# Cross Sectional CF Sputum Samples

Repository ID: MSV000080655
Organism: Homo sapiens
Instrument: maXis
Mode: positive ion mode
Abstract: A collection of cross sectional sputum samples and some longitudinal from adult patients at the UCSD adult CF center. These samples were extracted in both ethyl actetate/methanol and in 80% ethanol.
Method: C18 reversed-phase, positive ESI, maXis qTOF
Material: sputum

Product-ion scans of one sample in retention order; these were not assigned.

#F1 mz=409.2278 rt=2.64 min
98.0417 (540), 126.0405 (422), 127.0719 (177), 129.0861 (463), 130.0897 (163), 174.1041 (163), 186.1118 (450), 195.1025 (626), 224.0989 (218), 240.0892 (222), 244.1201 (999), 283.1691 (546), 312.1721 (214), 312.6754 (373), 326.6786 (290), 360.6980 (247), 380.2261 (565), 381.2334 (181)

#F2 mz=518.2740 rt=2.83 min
98.0410 (170), 115.0660 (170), 120.0595 (179), 136.0120 (186), 155.0687 (246), 166.0542 (158), 185.1093 (158), 187.1286 (256), 199.1666 (163), 215.1309 (599), 217.1094 (999), 218.1109 (225), 236.1228 (158), 283.1676 (293), 294.1773 (165), 304.1434 (541), 351.7570 (186), 516.3131 (242)

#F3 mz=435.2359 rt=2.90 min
110.0537 (267), 114.0384 (176), 127.0906 (150), 129.0875 (198), 130.0732 (230), 133.0491 (202), 136.0593 (176), 141.0887 (269), 159.0957 (152), 183.1375 (150), 203.0920 (999), 218.1175 (150), 229.1432 (193), 235.0797 (148), 238.1022 (150), 298.8298 (161), 410.7162 (161), 415.7311 (167)

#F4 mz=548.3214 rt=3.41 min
84.0682 (256), 104.0340 (231), 136.0595 (381), 187.0935 (320), 188.0592 (305), 199.1706 (999), 201.0733 (308), 203.0884 (314), 227.1588 (396), 228.1654 (305), 231.0870 (326), 244.1478 (420), 263.1301 (280), 298.2054 (283), 310.2016 (280), 342.1703 (228), 384.7003 (228), 439.1635 (268)

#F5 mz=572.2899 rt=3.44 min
104.9873 (124), 110.0566 (125), 121.0692 (125), 127.0725 (212), 129.0491 (127), 187.1331 (141), 190.0841 (122), 200.0514 (134), 201.0762 (200), 212.0587 (127), 227.0592 (140), 229.1473 (999), 237.1239 (122), 245.0706 (136), 331.6545 (127), 343.7056 (134), 377.2248 (134), 421.1961 (122)

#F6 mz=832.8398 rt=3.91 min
65.0362 (96), 85.0061 (93), 137.0668 (96), 155.0698 (94), 226.1256 (96), 229.1431 (999), 230.1458 (223), 244.1291 (94), 274.1144 (94), 304.1244 (97), 325.1198 (96), 329.6772 (123), 455.1556 (112), 527.2736 (94), 670.3347 (94), 700.3572 (118), 765.4523 (97), 799.3185 (174)

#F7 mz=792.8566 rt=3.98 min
119.9649 (93), 120.0654 (100), 201.1141 (93), 220.2748 (99), 229.1478 (999), 230.1512 (98), 263.1306 (469), 378.1683 (115), 380.2337 (96), 503.2693 (95), 503.7778 (95), 559.2324 (154), 560.2313 (118), 565.2132 (117), 583.2281 (118), 584.2190 (124), 585.3036 (159), 698.2680 (107)

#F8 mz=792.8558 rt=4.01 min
86.0804 (76), 130.0526 (88), 165.8546 (77), 169.0833 (75), 229.1446 (999), 230.1507 (121), 231.1667 (73), 263.1340 (190), 418.1662 (73), 475.2750 (85), 541.2186 (95), 559.2322 (127), 585.2953 (80), 628.3165 (96), 629.3284 (89), 632.2192 (75), 658.3120 (90), 695.5292 (86)

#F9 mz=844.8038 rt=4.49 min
124.0648 (148), 173.0983 (130), 187.0967 (999), 188.1042 (247), 213.1485 (165), 217.1256 (192), 219.1342 (152), 276.1224 (126), 288.1528 (240), 302.1341 (137), 314.2365 (121), 332.9989 (121), 491.2821 (121), 541.3571 (121), 612.8165 (157), 681.3160 (139), 730.3781 (141), 826.5513 (163)

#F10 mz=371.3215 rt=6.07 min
93.0411 (58), 109.0952 (61), 111.1003 (59), 123.0999 (47), 137.1205 (40), 143.1308 (52), 211.1946 (41), 212.2105 (63), 218.9874 (55), 250.0793 (41), 268.0464 (51), 268.1621 (48), 268.2552 (999), 268.3005 (77), 269.2559 (205), 270.2586 (143), 274.0983 (51), 289.1158 (43)

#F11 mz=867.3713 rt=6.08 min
120.0629 (116), 134.9921 (116), 136.0632 (146), 155.0675 (125), 183.0945 (123), 332.0243 (114), 393.3042 (174), 437.1875 (118), 453.1641 (999), 454.1642 (469), 455.1613 (155), 455.2264 (144), 456.1711 (172), 484.2800 (116), 490.2760 (217), 545.0645 (161), 580.6487 (114), 655.2534 (114)

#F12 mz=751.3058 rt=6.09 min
86.0746 (125), 112.1018 (105), 119.0759 (104), 130.0845 (113), 215.1037 (94), 249.1465 (89), 292.1797 (108), 336.1119 (97), 362.0135 (91), 372.9734 (107), 393.2872 (110), 433.0574 (94), 437.1906 (999), 438.1937 (294), 440.1729 (91), 442.1771 (100), 564.3157 (105), 667.3689 (97)

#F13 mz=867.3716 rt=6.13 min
119.0346 (45), 453.1642 (999), 454.1632 (372), 455.1672 (152)

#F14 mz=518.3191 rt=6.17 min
81.9002 (62), 95.0686 (87), 106.0289 (68), 124.9820 (138), 125.9856 (65), 142.0292 (61), 144.0933 (82), 167.0704 (66), 184.0629 (999), 207.9850 (204), 232.0926 (60), 243.0215 (73), 261.2130 (68), 311.2525 (118), 319.0512 (62), 351.8616 (69), 439.1429 (62), 500.2964 (83)

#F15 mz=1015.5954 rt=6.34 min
104.0888 (136), 201.1044 (89), 290.0390 (94), 292.1079 (83), 337.1072 (91), 337.2663 (123), 458.2380 (136), 461.1832 (81), 476.3246 (103), 494.3195 (999), 495.3230 (398), 495.3717 (94), 496.2383 (115), 496.3250 (219), 498.2419 (91), 516.3032 (189), 537.2669 (91), 906.0269 (86)

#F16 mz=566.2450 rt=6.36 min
104.0867 (133), 120.9664 (115), 121.0866 (108), 124.9209 (386), 142.9340 (181), 151.0703 (93), 160.9498 (137), 184.0680 (115), 194.9969 (122), 207.8386 (119), 207.9879 (295), 216.9794 (97), 236.1227 (120), 330.8764 (95), 337.2615 (115), 385.2660 (156), 479.2112 (999), 481.2119 (102)

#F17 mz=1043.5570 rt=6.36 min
104.0918 (160), 127.0030 (142), 178.1116 (131), 200.1385 (166), 279.0271 (140), 337.2688 (999), 338.2678 (275), 386.2693 (140), 417.2396 (135), 494.3215 (361), 495.3085 (120), 516.3078 (343), 518.3126 (186), 522.2764 (481), 591.4080 (137), 641.2881 (126), 739.8694 (129), 1003.5815 (120)

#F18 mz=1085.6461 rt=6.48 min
184.0605 (336), 200.9633 (172), 274.0780 (135), 483.2139 (135), 484.2616 (141), 507.0081 (157), 516.2968 (263), 520.3358 (453), 521.3409 (236), 542.3209 (999), 543.3185 (212), 544.3350 (422), 566.3174 (530), 567.3185 (197), 568.2708 (236), 980.5090 (139), 1082.4807 (137), 1085.6587 (252)

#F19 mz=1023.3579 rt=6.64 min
86.0764 (82), 140.0553 (82), 204.1125 (80), 250.9759 (83), 277.1410 (81), 496.3264 (111), 496.3549 (138), 497.3455 (207), 518.3243 (163), 518.4101 (90), 519.3173 (129), 523.1725 (999), 524.1740 (275), 525.1621 (148), 542.3309 (126), 543.4223 (82), 547.2289 (100), 712.3858 (78)

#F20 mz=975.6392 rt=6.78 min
104.0917 (61), 184.0625 (71), 450.3023 (56), 478.3259 (54), 496.3363 (999), 497.3380 (309), 498.3401 (46), 518.3214 (118)

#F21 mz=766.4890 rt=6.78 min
86.0745 (77), 104.0901 (224), 105.1014 (96), 430.0299 (71), 459.2429 (191), 459.3069 (70), 460.2602 (78), 485.0848 (75), 496.3362 (185), 497.3389 (79), 510.8563 (70), 518.0706 (96), 518.3178 (999), 518.8347 (74), 519.3200 (501), 520.3210 (113), 538.2859 (70), 601.4529 (78)

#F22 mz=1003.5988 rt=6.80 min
106.0330 (107), 154.9956 (110), 184.0667 (124), 244.0857 (140), 339.2812 (999), 340.2873 (362), 462.2896 (112), 462.3755 (110), 480.3043 (909), 481.3053 (293), 496.3364 (233), 518.3118 (393), 519.3211 (254), 522.3522 (297), 524.2908 (221), 546.2867 (110), 605.5310 (117), 872.3889 (147)

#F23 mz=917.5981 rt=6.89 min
216.0542 (65), 284.2854 (76), 339.2845 (254), 340.2873 (121), 420.2729 (56), 438.2907 (510), 438.3408 (84), 439.2920 (195), 462.2930 (176), 463.2995 (76), 480.3040 (999), 481.3095 (291), 482.2591 (109), 482.3152 (85), 482.3551 (108), 483.2569 (61), 544.3340 (108), 545.3204 (77)

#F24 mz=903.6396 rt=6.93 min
104.0908 (398), 105.1076 (89), 173.0069 (87), 272.9934 (86), 339.2808 (103), 382.1860 (105), 461.2690 (86), 464.9052 (95), 485.2594 (291), 486.2654 (171), 512.0210 (82), 522.3265 (82), 544.3354 (999), 545.3323 (289), 545.4263 (126), 546.4203 (84), 560.3039 (87), 618.2521 (95)

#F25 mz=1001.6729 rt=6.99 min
104.0949 (289), 121.0475 (149), 184.0562 (149), 340.2797 (138), 366.2052 (138), 480.3349 (188), 481.3408 (181), 482.3503 (255), 485.2414 (163), 489.3109 (124), 491.0186 (129), 522.3546 (999), 523.3591 (147), 540.2116 (142), 544.3311 (804), 568.2446 (133), 571.3539 (126), 669.3683 (133)

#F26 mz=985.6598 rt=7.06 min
51.0563 (72), 104.0905 (95), 185.0662 (75), 198.0377 (62), 203.1339 (70), 353.1046 (61), 464.3199 (125), 522.3503 (999), 523.3561 (302), 524.3610 (71), 544.3325 (144), 590.2441 (58), 594.3358 (75), 616.1432 (57), 664.2038 (69), 711.2139 (56), 862.1265 (57), 922.0143 (62)

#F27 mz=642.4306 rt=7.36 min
89.0420 (84), 167.9675 (92), 177.0981 (81), 221.1323 (105), 226.9454 (77), 286.9798 (120), 289.0580 (74), 298.8878 (75), 301.1364 (477), 302.1324 (214), 364.2765 (999), 365.1331 (146), 365.2815 (323), 465.2322 (146), 466.2318 (112), 526.2826 (241), 527.2995 (121), 639.4019 (90)

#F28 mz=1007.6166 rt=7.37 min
341.2930 (124), 343.3127 (128), 365.0909 (116), 464.3081 (149), 465.2371 (162), 482.3189 (680), 483.3231 (265), 504.2986 (233), 523.1852 (116), 524.3705 (235), 525.3574 (122), 526.2874 (999), 527.2877 (315), 528.2991 (179), 560.2187 (114), 650.3462 (164), 852.5045 (116), 1007.6036 (160)

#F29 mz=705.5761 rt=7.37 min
184.0618 (133), 316.1601 (43), 322.9761 (42), 364.2770 (999), 364.3423 (61), 365.1297 (58), 365.2800 (235), 366.2835 (69), 465.2202 (48), 466.2216 (41), 526.2808 (51)

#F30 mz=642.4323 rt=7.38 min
133.0745 (235), 134.0692 (128), 211.1249 (126), 301.1313 (502), 302.1335 (314), 305.1344 (138), 317.0555 (157), 317.2006 (119), 327.0083 (138), 337.0990 (126), 364.2758 (999), 365.2816 (266), 371.2248 (138), 466.2330 (142), 520.2997 (119), 522.1741 (134), 527.2823 (151), 627.2861 (134)
